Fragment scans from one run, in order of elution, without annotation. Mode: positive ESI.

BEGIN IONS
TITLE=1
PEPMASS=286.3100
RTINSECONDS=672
80.949 6
82.945 7
97.102 5
126.969 5
136.095 5
160.117 5
162.905 8
177.077 6
184.889 7
220.875 9
235.917 5
243.135 6
243.166 5
245.898 10
261.885 5
262.835 6
284.324 6
286.313 100
END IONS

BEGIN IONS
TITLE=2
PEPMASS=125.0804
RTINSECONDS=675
81.055 31
83.059 41
108.064 29
114.911 47
115.964 100
116.974 43
END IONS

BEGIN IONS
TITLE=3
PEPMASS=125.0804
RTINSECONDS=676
78.034 44
102.958 38
115.966 51
116.974 100
END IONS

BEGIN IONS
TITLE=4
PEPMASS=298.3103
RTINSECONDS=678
98.097 1
235.896 1
238.254 2
255.124 1
256.263 100
257.269 16
298.309 33
END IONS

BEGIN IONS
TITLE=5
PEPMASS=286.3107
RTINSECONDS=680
133.089 10
166.111 8
192.869 8
195.862 8
205.165 11
220.863 10
222.861 9
224.940 7
233.896 18
245.890 7
251.091 9
261.892 8
262.049 9
263.890 11
264.890 11
279.902 12
284.333 7
286.307 100
END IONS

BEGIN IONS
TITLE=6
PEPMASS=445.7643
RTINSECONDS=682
86.098 53
109.102 60
125.000 90
140.982 57
149.138 36
167.019 46
172.989 42
176.987 33
177.025 40
184.077 72
193.012 37
215.000 34
301.163 33
364.190 36
385.161 82
427.266 39
443.202 53
443.292 100
END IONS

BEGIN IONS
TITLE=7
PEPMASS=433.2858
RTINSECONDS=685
156.083 2
159.104 3
171.103 2
188.107 8
202.128 2
203.117 5
216.139 12
217.147 3
231.152 7
349.193 3
363.212 2
367.189 2
375.210 9
376.212 3
377.218 4
417.260 2
418.267 4
433.286 100
END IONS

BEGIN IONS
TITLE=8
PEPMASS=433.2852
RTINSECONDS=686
99.118 14
160.077 13
172.073 12
182.994 10
188.103 13
216.139 27
277.986 13
306.999 13
318.174 13
319.074 12
333.187 10
348.177 12
367.190 14
375.208 18
377.219 33
379.250 16
431.258 18
433.283 100
END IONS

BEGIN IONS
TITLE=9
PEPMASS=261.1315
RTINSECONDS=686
124.084 13
149.106 12
204.179 10
205.042 5
216.136 8
221.101 10
232.863 8
243.890 12
258.890 12
259.279 7
261.133 100
END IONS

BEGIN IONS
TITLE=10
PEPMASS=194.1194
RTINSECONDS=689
107.084 6
131.924 6
134.988 5
135.043 24
135.098 9
150.932 4
151.097 5
170.946 8
192.050 8
192.165 13
194.120 100
END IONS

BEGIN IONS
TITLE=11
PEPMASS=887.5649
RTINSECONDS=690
184.075 11
203.181 3
285.219 4
287.229 3
341.304 23
342.322 3
385.278 7
505.243 3
625.517 5
626.527 4
627.537 100
628.537 35
629.549 7
630.552 3
834.606 3
873.452 3
885.531 5
887.573 3
END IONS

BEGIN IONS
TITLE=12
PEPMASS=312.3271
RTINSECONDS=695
81.118 2
85.099 4
102.093 4
102.848 2
107.060 3
111.077 5
142.127 4
176.070 3
228.165 2
267.163 4
270.240 3
270.283 39
271.280 3
310.141 7
310.327 5
312.326 100
END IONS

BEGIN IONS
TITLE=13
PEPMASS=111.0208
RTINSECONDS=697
79.000 38
79.999 41
83.996 27
88.006 47
97.009 100
97.064 22
98.009 36
100.014 8
101.011 25
106.017 20
109.019 37
END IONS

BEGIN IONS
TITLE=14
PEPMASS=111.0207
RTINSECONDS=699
79.001 19
88.004 47
89.003 12
97.009 100
100.014 33
101.011 12
106.013 8
109.012 15
END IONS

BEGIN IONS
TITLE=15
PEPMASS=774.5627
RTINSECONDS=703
124.999 4
184.038 1
184.074 100
185.076 5
754.541 1
756.444 1
756.551 21
757.560 9
758.558 2
771.527 1
771.603 1
772.533 5
772.558 6
774.558 13
END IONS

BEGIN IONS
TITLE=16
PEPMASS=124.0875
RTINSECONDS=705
78.033 4
82.068 4
84.055 4
124.088 100
END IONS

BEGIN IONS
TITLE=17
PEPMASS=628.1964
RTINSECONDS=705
207.034 15
223.064 50
224.066 16
225.044 42
267.000 23
281.049 18
285.012 28
297.084 18
299.061 36
341.016 11
355.071 86
356.070 25
357.069 18
359.031 13
371.101 100
372.103 22
373.099 22
445.123 22
END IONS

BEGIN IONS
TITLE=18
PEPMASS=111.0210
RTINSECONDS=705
78.999 42
83.996 19
88.006 86
93.002 19
97.010 100
97.076 10
98.005 24
100.012 53
109.018 56
END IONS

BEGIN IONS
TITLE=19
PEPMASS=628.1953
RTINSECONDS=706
207.031 18
223.063 50
224.064 17
225.043 32
266.993 16
281.052 17
282.049 17
285.007 15
297.079 21
299.062 21
355.070 67
356.065 19
357.070 9
371.100 100
372.103 29
373.100 26
429.090 15
445.124 25
END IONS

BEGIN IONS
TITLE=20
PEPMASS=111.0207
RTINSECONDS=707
78.982 10
79.001 36
79.997 8
88.003 100
89.004 8
97.010 71
98.006 16
98.963 5
98.999 9
99.049 4
99.092 6
100.012 62
101.008 9
107.003 10
109.017 38
111.023 12
END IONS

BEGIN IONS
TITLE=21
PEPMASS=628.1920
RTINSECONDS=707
89.063 16
165.214 20
223.063 62
225.043 46
267.011 23
281.049 21
285.008 19
298.087 30
299.060 63
355.074 86
356.066 33
357.068 37
359.028 36
371.096 100
372.105 17
429.080 18
446.110 20
626.405 18
END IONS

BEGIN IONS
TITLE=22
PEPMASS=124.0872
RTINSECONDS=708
122.023 9
124.086 100
END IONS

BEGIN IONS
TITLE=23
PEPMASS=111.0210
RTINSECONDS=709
78.999 22
88.005 100
97.010 73
98.000 44
99.973 5
100.013 71
105.995 14
106.017 10
109.015 18
END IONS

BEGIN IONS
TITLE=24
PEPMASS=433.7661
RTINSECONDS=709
124.998 47
149.030 33
164.992 36
167.011 52
184.070 55
193.052 31
205.002 45
210.991 33
211.034 46
249.993 35
332.192 38
341.185 39
358.172 47
361.165 100
362.167 61
363.152 53
391.712 31
433.766 60
END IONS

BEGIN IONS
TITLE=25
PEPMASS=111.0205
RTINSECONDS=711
78.998 7
88.004 100
91.007 9
93.001 10
97.010 44
97.999 20
100.013 15
100.951 14
101.014 16
106.009 12
109.020 32
111.017 10
END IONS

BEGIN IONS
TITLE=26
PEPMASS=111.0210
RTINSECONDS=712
83.910 10
88.005 100
89.001 51
97.009 60
98.001 27
100.015 90
106.015 24
107.858 18
109.019 52
111.023 43
END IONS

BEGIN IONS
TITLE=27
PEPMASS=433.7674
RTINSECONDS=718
86.096 92
87.920 50
113.013 60
138.907 44
140.984 51
166.062 65
167.007 54
177.109 60
181.023 67
184.075 73
184.988 42
189.018 53
203.042 53
207.076 44
211.028 100
361.168 58
365.694 51
431.308 63
END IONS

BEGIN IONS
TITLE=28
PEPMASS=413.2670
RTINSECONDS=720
109.101 29
111.105 3
127.109 4
134.993 3
146.101 3
189.016 3
243.213 2
301.140 9
302.139 2
303.154 2
319.145 2
370.981 4
381.742 2
393.378 5
394.307 2
405.747 2
411.298 3
413.267 100
END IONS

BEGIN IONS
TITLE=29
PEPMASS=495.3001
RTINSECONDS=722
85.015 2
139.115 1
175.090 1
228.170 2
242.259 1
242.281 1
246.958 1
285.239 2
362.211 2
419.265 1
444.348 1
473.269 1
475.325 2
476.330 1
492.548 3
493.316 2
493.548 1
495.303 100
END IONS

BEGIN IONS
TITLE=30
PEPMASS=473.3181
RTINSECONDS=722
229.109 4
249.066 42
250.071 16
256.165 3
305.131 36
306.131 8
361.190 86
362.198 15
363.201 5
402.221 3
417.251 36
418.264 7
419.258 3
424.779 4
459.175 4
466.473 3
471.329 5
473.323 100
END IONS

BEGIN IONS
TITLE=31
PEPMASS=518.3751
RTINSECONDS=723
137.101 5
148.123 4
181.027 3
249.067 41
305.129 36
306.140 14
361.131 5
361.193 67
362.199 16
417.255 39
418.254 8
441.212 3
473.321 100
474.264 3
474.318 24
475.328 5
515.354 12
518.376 33
END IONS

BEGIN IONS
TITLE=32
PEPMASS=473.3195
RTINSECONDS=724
179.801 7
187.009 15
198.068 7
198.097 10
249.070 51
305.123 41
306.136 30
307.087 11
359.146 11
361.197 100
362.192 22
416.238 10
417.209 9
417.261 68
418.268 19
458.299 15
471.329 26
473.316 92
END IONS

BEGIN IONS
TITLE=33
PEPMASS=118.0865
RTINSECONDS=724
79.669 5
87.935 11
118.086 100
END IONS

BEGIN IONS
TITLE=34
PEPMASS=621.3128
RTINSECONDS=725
143.091 8
147.022 9
215.142 10
223.054 56
224.054 9
241.060 6
271.210 16
279.111 25
335.179 9
336.182 7
377.086 6
453.125 20
509.189 53
510.188 12
565.249 46
566.257 13
619.432 7
621.312 100
END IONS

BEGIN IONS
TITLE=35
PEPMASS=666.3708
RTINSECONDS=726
184.080 6
223.052 10
271.207 5
279.115 10
335.168 4
433.166 7
453.123 5
509.192 13
510.188 4
565.252 9
566.253 5
621.311 65
622.315 19
623.310 6
663.271 4
663.401 7
664.484 4
666.370 100
END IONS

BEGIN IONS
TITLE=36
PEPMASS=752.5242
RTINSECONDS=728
86.097 3
125.000 5
146.982 7
184.074 100
185.076 5
264.272 2
282.289 2
361.274 3
551.503 3
597.492 3
612.550 2
697.482 4
748.563 2
749.484 3
749.541 3
750.503 6
750.559 6
752.522 22
END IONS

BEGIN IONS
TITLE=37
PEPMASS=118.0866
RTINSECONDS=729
116.962 14
117.072 10
117.961 14
118.057 10
118.086 100
END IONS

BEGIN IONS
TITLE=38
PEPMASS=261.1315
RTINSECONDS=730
80.948 8
134.075 12
136.074 8
183.102 7
203.158 7
209.980 5
233.907 7
259.281 11
261.132 100
END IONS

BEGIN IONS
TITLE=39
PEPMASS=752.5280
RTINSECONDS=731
124.999 7
126.015 2
146.981 3
161.077 2
184.074 100
185.076 5
264.266 2
361.281 2
567.448 2
568.466 2
573.487 2
615.503 2
697.477 2
748.539 2
749.506 3
749.580 2
750.568 10
752.523 29
END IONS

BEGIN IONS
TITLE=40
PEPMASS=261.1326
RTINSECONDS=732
80.950 7
115.964 9
121.076 12
151.968 10
189.086 10
204.009 8
205.832 11
214.038 8
216.179 10
231.075 7
259.182 12
261.129 100
END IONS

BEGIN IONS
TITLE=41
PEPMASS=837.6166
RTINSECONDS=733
125.000 3
131.085 1
133.101 2
146.982 3
184.074 100
185.076 5
628.542 1
650.522 5
651.534 9
652.532 5
695.506 12
696.513 6
774.518 5
775.519 2
833.586 10
834.596 15
835.606 6
837.618 9
END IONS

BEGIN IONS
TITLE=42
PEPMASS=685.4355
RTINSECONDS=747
125.000 3
184.074 40
185.078 2
355.075 1
384.138 2
440.214 3
496.270 2
497.266 2
545.456 7
546.455 2
547.451 2
552.319 2
608.393 2
664.474 3
665.456 3
666.469 2
683.512 3
685.435 100
END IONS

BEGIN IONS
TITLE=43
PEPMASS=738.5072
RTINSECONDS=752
119.084 5
135.118 6
146.982 5
184.074 51
185.079 9
311.260 22
595.472 7
597.487 100
598.491 44
599.500 6
600.497 4
682.481 7
734.566 6
735.488 8
735.574 19
736.507 4
736.583 6
738.503 59
END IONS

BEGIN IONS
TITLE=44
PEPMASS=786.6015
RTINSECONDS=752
124.087 3
125.000 3
133.102 2
146.981 5
184.074 100
185.077 5
263.236 3
337.270 2
599.498 2
600.503 3
647.504 57
648.506 24
649.515 5
724.499 3
782.567 8
783.572 10
784.578 4
786.602 10
END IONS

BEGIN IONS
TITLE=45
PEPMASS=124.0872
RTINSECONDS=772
115.963 2
124.087 100
END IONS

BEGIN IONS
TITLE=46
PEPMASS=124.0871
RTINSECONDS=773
123.056 27
123.091 24
123.961 5
124.042 14
124.088 100
END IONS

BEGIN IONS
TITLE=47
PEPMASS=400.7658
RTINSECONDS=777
166.058 9
184.074 100
185.075 9
214.059 9
264.268 9
294.164 26
302.169 9
303.141 11
371.245 13
371.749 19
372.242 12
380.218 9
380.254 18
381.254 16
389.256 22
389.760 33
390.259 25
399.260 13
END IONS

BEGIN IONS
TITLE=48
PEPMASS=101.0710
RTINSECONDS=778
75.310 6
98.008 10
101.071 100
END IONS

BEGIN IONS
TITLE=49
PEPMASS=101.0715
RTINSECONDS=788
89.492 11
101.072 100
END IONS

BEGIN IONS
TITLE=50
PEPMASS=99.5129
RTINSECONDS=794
78.999 39
83.997 13
88.006 100
97.011 33
END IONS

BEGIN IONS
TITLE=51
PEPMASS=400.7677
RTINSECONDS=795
184.074 100
293.153 11
367.197 18
369.748 11
371.248 45
371.751 29
372.246 19
372.744 13
378.755 19
380.253 70
380.759 11
381.247 24
381.753 10
389.259 98
389.757 29
390.259 40
390.758 15
391.258 20
END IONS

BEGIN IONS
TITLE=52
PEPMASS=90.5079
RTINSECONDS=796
79.000 27
79.998 4
83.999 4
84.944 3
87.006 7
88.004 100
89.002 3
END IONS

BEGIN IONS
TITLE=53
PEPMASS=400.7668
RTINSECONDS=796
184.075 100
293.155 13
294.157 10
367.195 16
371.246 41
371.748 17
372.243 20
373.239 8
378.754 20
379.255 9
380.253 41
380.754 14
381.254 15
387.760 10
389.257 89
389.758 30
390.258 45
390.759 21
END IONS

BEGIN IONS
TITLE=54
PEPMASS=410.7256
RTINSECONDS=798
79.054 30
81.070 45
95.085 54
119.087 30
174.930 40
191.003 41
215.955 31
228.941 54
239.238 83
239.948 29
245.076 29
271.986 52
340.221 50
341.177 55
342.176 39
371.267 72
382.168 100
383.178 49
END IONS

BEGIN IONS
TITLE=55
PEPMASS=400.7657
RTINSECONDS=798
125.002 7
184.074 100
185.076 7
293.151 9
294.163 7
300.159 10
367.195 38
368.197 10
371.247 35
371.745 13
372.239 12
372.744 8
380.253 28
380.759 20
381.252 11
389.256 47
389.759 18
390.255 27
END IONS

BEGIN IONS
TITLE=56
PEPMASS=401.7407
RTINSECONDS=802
136.932 5
184.075 18
367.196 100
368.199 20
370.245 5
371.250 15
371.749 4
372.244 3
379.254 14
379.752 5
380.252 8
380.750 4
385.207 4
388.260 4
389.255 12
389.760 9
390.254 8
401.740 60
END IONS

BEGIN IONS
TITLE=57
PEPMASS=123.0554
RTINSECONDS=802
79.020 11
82.915 16
85.061 10
88.012 7
90.948 6
99.948 36
105.067 8
113.008 7
113.940 9
113.965 64
115.942 14
115.959 10
116.971 7
119.958 7
123.054 100
END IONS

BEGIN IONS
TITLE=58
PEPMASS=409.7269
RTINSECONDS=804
124.999 12
162.945 29
180.958 15
184.075 12
213.953 15
227.039 11
264.272 20
337.164 10
337.210 24
341.180 100
342.184 28
362.261 53
362.762 17
371.266 95
371.766 44
380.272 15
383.166 53
384.171 15
END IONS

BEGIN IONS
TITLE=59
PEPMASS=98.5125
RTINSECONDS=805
77.019 7
77.998 19
82.998 14
86.007 16
87.004 100
88.006 43
88.033 9
88.997 7
90.007 7
96.010 33
97.010 15
END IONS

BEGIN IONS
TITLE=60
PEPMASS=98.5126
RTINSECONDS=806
76.021 4
77.001 6
77.998 15
79.001 7
80.096 7
82.996 11
87.005 100
88.005 19
90.007 6
95.012 6
95.034 6
96.010 26
96.978 7
96.997 8
97.011 27
END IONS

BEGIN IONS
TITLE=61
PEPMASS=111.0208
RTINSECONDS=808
78.000 29
79.000 4
82.998 11
87.005 100
88.005 17
88.026 2
89.003 4
90.009 5
92.002 3
96.009 24
97.009 10
98.993 2
99.014 51
99.949 9
100.016 7
101.011 2
106.016 4
109.019 6
END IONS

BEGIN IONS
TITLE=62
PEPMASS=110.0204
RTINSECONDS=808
77.002 4
77.999 29
79.001 2
82.996 10
86.007 10
87.005 100
88.005 9
89.005 2
90.007 6
90.948 3
95.011 2
96.010 26
97.010 6
98.015 11
99.014 52
99.950 4
105.014 4
110.020 5
END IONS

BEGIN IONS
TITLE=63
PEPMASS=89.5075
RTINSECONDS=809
77.001 2
77.999 23
79.004 1
82.996 5
86.008 6
87.005 100
87.070 1
88.006 2
END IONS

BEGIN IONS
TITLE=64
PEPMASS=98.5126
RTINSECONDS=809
76.897 2
76.999 3
78.002 20
82.997 9
84.000 3
86.005 10
87.005 100
88.006 12
89.071 6
90.008 3
90.948 10
93.005 4
96.010 42
96.999 3
END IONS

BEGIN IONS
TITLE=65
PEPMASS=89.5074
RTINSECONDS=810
77.003 4
77.999 31
79.019 2
82.996 8
86.008 10
87.005 100
88.005 4
END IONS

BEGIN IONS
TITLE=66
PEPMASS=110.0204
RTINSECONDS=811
77.002 4
78.000 33
82.997 7
86.007 11
87.005 100
88.006 2
89.012 2
90.007 2
96.009 25
97.004 3
98.016 5
99.014 40
99.949 10
100.015 2
105.014 4
106.016 2
110.018 3
END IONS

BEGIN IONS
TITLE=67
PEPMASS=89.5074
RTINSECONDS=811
77.000 1
78.000 20
82.983 1
82.998 4
86.007 8
87.005 100
END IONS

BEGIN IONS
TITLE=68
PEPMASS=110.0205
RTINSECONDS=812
77.002 6
77.999 36
79.000 1
82.997 6
86.007 7
87.005 100
88.005 3
90.007 4
90.948 2
90.988 1
95.014 2
96.009 23
97.005 3
98.016 4
99.014 28
99.948 9
105.015 2
110.021 5
END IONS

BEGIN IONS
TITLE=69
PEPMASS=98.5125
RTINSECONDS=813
77.002 5
77.022 4
77.999 35
78.998 3
79.018 3
82.065 2
82.997 8
86.007 5
87.005 100
88.006 6
88.025 3
89.012 3
90.947 6
96.010 34
97.008 10
END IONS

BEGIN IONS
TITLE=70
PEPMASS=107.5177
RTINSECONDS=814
75.011 21
75.063 16
77.002 100
79.022 34
82.000 37
84.016 66
86.008 76
88.005 30
88.952 36
89.958 23
90.023 16
93.027 53
95.011 37
97.951 29
END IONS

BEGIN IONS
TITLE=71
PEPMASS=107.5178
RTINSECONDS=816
77.003 77
77.999 29
86.007 88
87.007 29
93.018 27
95.012 100
97.952 36
97.993 42
98.017 33
99.949 21
END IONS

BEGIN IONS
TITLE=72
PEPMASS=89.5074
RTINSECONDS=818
77.003 2
77.999 28
82.001 1
82.996 6
86.007 8
87.004 100
88.007 2
END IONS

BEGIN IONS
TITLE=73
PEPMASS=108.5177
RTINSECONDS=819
77.002 13
78.000 39
82.998 14
84.013 2
86.007 26
87.005 100
88.953 2
90.906 2
90.988 2
93.021 1
95.994 4
96.010 24
97.001 2
98.017 3
98.947 1
99.012 5
99.949 17
100.945 2
END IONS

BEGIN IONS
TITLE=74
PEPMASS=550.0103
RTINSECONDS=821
115.959 22
117.071 7
133.970 16
166.940 6
268.818 7
313.827 7
467.336 7
471.884 6
524.211 7
525.993 8
526.910 11
526.993 100
527.497 35
527.998 11
528.036 7
528.984 7
538.506 17
538.999 11
END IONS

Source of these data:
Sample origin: Mus musculus
Acquired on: Bruker impact HD (Q-TOF)
Study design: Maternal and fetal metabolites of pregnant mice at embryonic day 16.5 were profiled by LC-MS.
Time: embryonic day 16.5
Dataset: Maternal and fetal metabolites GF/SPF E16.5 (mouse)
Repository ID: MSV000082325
